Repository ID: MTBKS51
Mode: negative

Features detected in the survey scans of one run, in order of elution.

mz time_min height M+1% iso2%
127.869 8.41 2.4e1 - -
160.841 8.41 2.3e1 - -
162.840 8.41 2.0e1 - -
141.863 8.41 9.1e0 - -
896.408 8.41 3.0e0 - -
206.976 8.43 1.7e1 - -
134.988 8.43 1.3e1 - -
143.869 8.43 9.0e0 - -
125.923 8.44 9.1e0 - -
178.980 8.44 8.1e0 - -
129.874 8.44 8.1e0 - -
134.890 8.45 1.9e1 - -
172.838 8.45 1.3e1 - -
101.937 8.45 5.2e0 - -
118.990 8.46 1.3e1 - -
102.949 8.48 2.5e1 - -
125.875 8.49 3.7e1 - -
145.927 8.49 1.6e1 - -
578.127 8.49 3.0e0 - -
100.942 8.51 1.2e1 - -
182.859 8.52 6.1e0 - -
172.828 8.52 1.5e1 - -
576.112 8.52 6.1e0 - -
206.972 8.53 1.7e1 - -
218.864 8.53 1.3e1 - -
405.270 8.54 1.3e1 - -
134.985 8.54 1.3e1 - -
171.883 8.54 1.1e1 - -
165.901 8.54 7.1e0 - -
136.883 8.55 1.3e1 - -
170.831 8.56 1.8e1 - -
144.919 8.56 8.1e0 - -
151.882 8.56 8.1e0 - -
197.808 8.57 2.0e1 - -
173.867 8.57 1.0e1 - -
125.871 8.57 3.4e1 - -
157.864 8.57 8.1e0 - -
162.987 8.58 1.3e1 - -
118.991 8.58 6.1e0 - -
137.008 8.59 4.3e1 - -
205.829 8.59 4.1e0 - -
172.833 8.60 1.7e1 - -
114.934 8.60 1.3e1 - -
190.917 8.60 6.1e0 - -
134.894 8.61 2.0e1 - -
164.838 8.62 7.1e0 - -
187.980 8.62 5.1e0 - -
100.930 8.63 2.5e1 - -
134.892 8.63 1.7e1 - -
102.947 8.63 2.4e1 - -
162.838 8.64 2.4e1 - -
183.015 8.64 1.2e1 - -
215.867 8.64 7.1e0 - -
210.955 8.64 4.3e0 - -
155.869 8.65 8.6e0 - -
114.929 8.66 1.0e1 - -
100.933 8.67 2.2e1 - -
172.828 8.67 1.4e1 - -
153.876 8.67 8.6e0 - -
206.974 8.68 1.6e1 - -
168.836 8.68 1.2e1 - -
176.859 8.68 4.1e0 - -
165.899 8.68 4.1e0 - -
576.100 8.69 6.1e0 - -
114.936 8.71 1.3e1 - -
229.024 8.71 4.1e0 - -
125.875 8.72 3.4e1 - -
179.841 8.72 4.1e0 - -
159.868 8.73 8.1e0 - -
134.892 8.74 2.1e1 - -
173.872 8.74 1.4e1 - -
143.866 8.74 9.8e0 - -
270.860 8.74 3.0e0 - -
127.872 8.75 2.2e1 - -
102.949 8.75 2.2e1 - -
134.985 8.76 1.0e1 - -
218.867 8.76 6.1e0 - -
145.933 8.77 1.3e1 - -
104.925 8.77 4.1e0 - -
178.976 8.78 1.1e1 - -
162.841 8.79 2.1e1 - -
117.927 8.79 2.4e1 - -
136.892 8.79 1.4e1 - -
199.803 8.79 9.1e0 - -
125.927 8.80 1.8e1 - -
170.835 8.80 1.4e1 - -
122.895 8.80 1.0e1 - -
101.936 8.80 8.1e0 - -
151.875 8.80 7.0e0 - -
114.934 8.81 1.3e1 - -
205.838 8.81 1.0e1 - -
118.926 8.81 8.1e0 - -
134.896 8.82 2.1e1 - -
178.983 8.82 8.1e0 - -
141.868 8.83 1.8e1 - -
103.918 8.83 1.4e1 - -
100.933 8.84 3.2e1 - -
141.873 8.84 1.3e1 - -
155.856 8.85 3.1e0 - -
174.823 8.85 5.0e0 - -
197.810 8.86 1.8e1 - -
172.834 8.86 1.6e1 - -
199.859 8.86 1.2e1 - -
129.867 8.86 8.1e0 - -
190.929 8.86 7.1e0 - -
137.006 8.87 4.2e1 - -
147.897 8.87 6.1e0 - -
115.922 8.88 3.7e1 - -
160.843 8.88 2.2e1 - -
134.889 8.88 1.7e1 - -
134.987 8.89 1.0e1 - -
179.839 8.89 7.1e0 - -
127.868 8.90 2.4e1 - -
447.123 8.90 1.5e1 - -
135.903 8.90 8.1e0 - -
162.837 8.90 2.3e1 - -
180.863 8.90 5.1e0 - -
218.864 8.91 7.1e0 - -
190.924 8.92 4.1e0 - -
114.935 8.94 1.3e1 - -
206.973 8.95 1.6e1 - -
146.937 8.95 1.5e1 - -
647.027 8.96 1.8e1 - -
184.854 8.96 3.0e0 - -
137.008 8.96 3.8e1 - -
512.024 8.96 2.1e1 - -
647.011 8.96 1.5e1 - -
145.927 8.96 1.3e1 - -
195.818 8.96 1.2e1 - -
217.855 8.96 1.0e1 - -
173.866 8.96 9.7e0 - -
136.896 8.96 7.1e0 - -
510.019 8.97 2.5e1 - -
127.873 8.98 2.3e1 - -
174.830 8.98 8.5e0 - -
486.090 8.98 5.1e0 - -
151.870 8.99 4.1e0 - -
510.029 9.00 2.3e1 - -
368.977 9.00 5.1e0 - -
528.083 9.01 1.8e1 - -
125.922 9.01 1.4e1 - -
103.917 9.01 1.3e1 - -
146.936 9.02 1.5e1 - -
118.991 9.02 6.9e0 - -
170.829 9.03 1.6e1 - -
145.928 9.03 1.3e1 - -
180.862 9.03 9.1e0 - -
187.980 9.03 7.1e0 - -
103.920 9.04 1.6e1 - -
117.929 9.05 2.1e1 - -
112.984 9.05 1.1e1 - -
199.849 9.06 9.2e0 - -
127.869 9.07 2.9e1 - -
532.096 9.07 1.1e1 - -
178.980 9.07 9.1e0 - -
206.974 9.08 2.2e1 - -
207.840 9.08 1.2e1 - -
134.989 9.08 1.0e1 - -
155.874 9.08 3.0e0 - -
216.852 9.09 7.1e0 - -
100.932 9.11 2.5e1 - -
136.889 9.11 8.1e0 - -
160.841 9.12 2.1e1 - -
221.151 9.12 9.3e0 - -
143.983 9.12 4.1e0 - -
172.868 9.12 8.5e0 - -
172.826 9.14 1.4e1 - -
101.938 9.14 6.4e0 - -
102.949 9.15 2.4e1 - -
236.101 9.15 2.0e1 - -
406.271 9.15 6.1e0 - -
520.039 9.16 9.1e0 - -
262.848 9.16 7.1e0 - -
173.871 9.17 1.1e1 - -
161.870 9.17 1.0e1 - -
187.975 9.17 5.1e0 - -
522.076 9.17 3.0e0 - -
117.927 9.18 2.7e1 - -
195.813 9.18 1.7e1 - -
114.932 9.18 8.7e0 - -
178.980 9.18 7.1e0 - -
174.872 9.19 1.2e1 - -
501.133 9.19 9.1e0 - -
127.871 9.20 2.0e1 - -
125.927 9.21 1.4e1 - -
405.267 9.22 2.3e1 - -
206.974 9.22 1.8e1 - -
125.930 9.22 1.3e1 - -
272.781 9.22 8.1e0 - -
117.928 9.23 2.1e1 - -
162.978 9.23 1.1e1 - -
141.866 9.23 1.1e1 - -
143.866 9.23 7.9e0 - -
123.900 9.25 1.1e1 - -
135.900 9.25 7.7e0 - -
243.871 9.25 4.1e0 - -
162.983 9.26 2.0e1 - -
151.875 9.26 6.1e0 - -
339.203 9.27 6.1e0 - -
200.852 9.27 4.1e0 - -
